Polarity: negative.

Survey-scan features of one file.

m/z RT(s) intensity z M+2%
439.053 328 6.1e0 - -
681.346 328 1.9e1 1 -
118.996 328 9.1e0 - -
133.010 329 1.1e1 - -
672.234 329 1.9e1 - -
852.330 330 6.1e0 - -
117.928 330 1.4e1 - -
123.900 331 7.1e0 - -
536.308 331 5.9e0 - -
791.239 331 8.1e0 - -
661.235 331 7.0e0 - -
127.873 331 6.6e0 - -
178.848 331 4.1e0 - -
809.331 332 4.1e0 - -
757.237 332 2.5e1 - -
183.015 332 1.6e1 - -
122.061 332 8.1e0 - -
535.309 333 2.4e1 - -
146.940 333 1.3e1 - -
879.223 333 5.1e0 - -
144.923 334 5.1e0 - -
103.923 334 1.5e1 - -
112.984 334 5.1e0 - -
535.316 335 2.1e1 - -
501.199 335 7.1e0 - -
678.137 336 1.7e1 - -
121.031 336 5.1e0 - -
206.974 336 1.4e1 - -
173.872 336 1.0e1 - -
133.014 337 1.6e1 - -
777.319 337 8.1e0 - -
262.869 337 4.1e0 - -
677.138 337 3.0e1 - -
619.320 337 9.1e0 - -
358.024 337 6.1e0 - -
113.022 337 5.1e0 - -
115.919 338 1.8e1 - -
307.854 338 4.1e0 - -
387.166 339 2.8e1 - -
121.027 339 5.1e0 - -
789.290 339 5.1e0 - -
691.300 339 4.1e0 - -
125.873 340 1.2e1 - -
145.934 340 7.1e0 - -
673.201 340 5.1e0 - -
115.922 341 1.6e1 - -
262.857 341 1.1e1 - -
134.893 341 5.1e0 - -
544.160 341 1.6e1 - -
587.163 342 1.9e1 - -
623.348 342 5.1e0 - -
677.136 342 4.1e1 - -
523.348 342 1.9e1 - -
102.949 343 2.3e1 - -
206.976 343 1.2e1 - -
965.266 343 3.0e0 - -
543.175 343 3.5e1 - -
663.259 343 2.8e1 - -
183.018 343 1.4e1 - -
603.289 343 1.2e1 - -
178.976 343 1.1e1 - -
367.102 345 1.9e1 - -
103.928 346 8.2e0 - -
707.126 346 1.2e1 - -
635.238 346 7.5e0 - -
523.357 346 7.1e0 - -
225.105 347 6.1e0 - -
118.992 347 6.1e0 - -
779.307 347 1.4e1 - -
100.931 348 1.3e1 - -
738.079 348 1.0e1 - -
123.906 348 4.9e0 - -
911.332 348 4.1e0 - -
183.012 349 1.7e1 - -
112.985 349 8.1e0 - -
823.306 349 7.1e0 - -
745.319 349 1.2e1 - -
821.308 349 1.0e1 - -
115.919 350 1.7e1 - -
103.920 350 1.5e1 - -
145.930 350 1.1e1 - -
579.333 351 7.1e0 - -
464.108 351 3.5e1 - -
146.936 351 1.2e1 - -
524.356 351 7.1e0 - -
523.340 352 1.8e1 - -
174.879 352 1.2e1 - -
466.112 352 4.8e0 - -
712.156 352 3.0e0 - -
206.974 353 2.2e1 - -
118.927 353 4.1e0 - -
115.922 354 1.7e1 - -
678.128 354 1.2e1 - -
178.979 354 9.8e0 - -
877.289 354 4.1e0 - -
621.343 355 9.1e0 1 -
778.303 355 3.0e0 - -
521.329 356 4.1e1 - -
905.266 356 6.1e0 - -
730.058 357 6.1e0 - -
